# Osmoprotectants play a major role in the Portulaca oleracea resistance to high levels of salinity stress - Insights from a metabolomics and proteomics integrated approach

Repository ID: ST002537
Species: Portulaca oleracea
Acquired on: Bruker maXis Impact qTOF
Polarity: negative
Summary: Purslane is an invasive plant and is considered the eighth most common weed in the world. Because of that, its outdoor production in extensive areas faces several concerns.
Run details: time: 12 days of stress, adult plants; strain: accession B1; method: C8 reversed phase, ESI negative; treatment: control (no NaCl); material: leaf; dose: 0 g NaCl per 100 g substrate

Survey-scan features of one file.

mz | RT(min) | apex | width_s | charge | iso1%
1333.6 | 0.08 | 2.7e3 | 3 | - | -
602.0 | 0.09 | 1.3e6 | 2 | 1 | 20
1334.0 | 0.09 | 9.9e5 | 2 | - | -
1633.9 | 0.09 | 2.5e5 | 3 | 1 | 24
1555.9 | 0.09 | 4.4e3 | 2 | - | -
1056.0 | 0.09 | 2.3e3 | 2 | - | -
1034.0 | 0.09 | 1.1e6 | 2 | 1 | 0
302.0 | 0.09 | 1.7e5 | 2 | 1 | 3
1336.0 | 0.09 | 2.0e4 | 2 | - | -
1305.9 | 0.09 | 1.2e4 | 2 | - | -
520.9 | 0.10 | 9.5e3 | 3 | - | -
384.9 | 0.10 | 6.5e3 | 3 | - | -
656.9 | 0.10 | 2.4e3 | 3 | - | -
1334.6 | 0.10 | 1.0e3 | 2 | - | -
966.0 | 0.11 | 3.0e5 | 2 | 1 | 14
1266.0 | 0.11 | 2.5e5 | 4 | - | -
1566.0 | 0.11 | 1.1e5 | 2 | - | -
666.0 | 0.11 | 2.5e4 | 2 | 1 | 8
618.0 | 0.11 | 2.5e3 | 3 | - | -
616.0 | 0.12 | 4.9e5 | 2 | - | -
316.0 | 0.12 | 6.7e4 | 2 | 1 | 5
734.0 | 0.12 | 2.0e4 | 4 | 1 | 10
556.0 | 0.12 | 2.0e4 | 2 | 1 | 6
1268.0 | 0.12 | 4.7e3 | 2 | - | -
1568.0 | 0.12 | 2.5e3 | 4 | - | -
586.0 | 0.13 | 2.8e3 | 4 | - | -
316.9 | 0.43 | 1.3e3 | 40 | - | -
477.1 | 0.91 | 1.7e3 | 2 | - | -
315.1 | 0.93 | 7.3e3 | 3 | - | -
966.0 | 1.00 | 8.5e2 | 4 | - | -
338.2 | 1.01 | 1.1e3 | 2 | - | -
311.2 | 1.12 | 1.6e3 | 3 | - | -
325.2 | 1.16 | 1.3e3 | 3 | - | -
316.9 | 1.58 | 1.0e3 | 44 | - | -
1050.6 | 2.07 | 1.6e3 | 5 | - | -
981.6 | 2.08 | 6.9e3 | 5 | 1 | 48
1049.6 | 2.09 | 2.9e3 | 5 | - | -
316.9 | 2.38 | 9.8e2 | 13 | - | -
819.5 | 2.47 | 1.4e4 | 3 | - | -
887.5 | 2.48 | 7.7e3 | 7 | - | -
889.5 | 2.48 | 1.1e3 | 4 | - | -
819.5 | 2.52 | 1.7e4 | 3 | 1 | 47
888.5 | 2.52 | 3.4e3 | 7 | - | -
719.5 | 2.54 | 1.7e3 | 5 | - | -
316.9 | 2.62 | 8.2e2 | 6 | - | -
721.5 | 2.77 | 1.2e3 | 6 | - | -
821.5 | 2.86 | 2.5e3 | 7 | 1 | 48
889.5 | 2.86 | 2.2e3 | 6 | 1 | 42
689.4 | 2.93 | 1.5e3 | 7 | - | -
621.4 | 2.94 | 4.7e3 | 7 | 1 | 35
951.5 | 3.86 | 5.7e3 | 9 | 1 | 65
1019.5 | 3.86 | 1.6e3 | 7 | 1 | 89
953.5 | 3.88 | 2.0e3 | 9 | - | -
316.9 | 4.74 | 1.3e3 | 62 | - | -
806.6 | 5.00 | 1.1e3 | 10 | - | -
956.7 | 5.08 | 8.3e2 | 3 | - | -
888.7 | 5.09 | 1.9e3 | 10 | 1 | 46
316.9 | 5.34 | 1.2e3 | 36 | - | -
1005.5 | 5.85 | 2.0e3 | 11 | - | -
1007.5 | 5.85 | 9.5e2 | 4 | - | -
937.5 | 5.87 | 7.3e3 | 11 | 1 | 64
1006.5 | 5.88 | 1.6e3 | 11 | - | -
940.5 | 5.90 | 1.1e3 | 5 | - | -
543.4 | 6.67 | 1.4e3 | 12 | - | -
748.6 | 16.08 | 1.1e3 | 8 | - | -
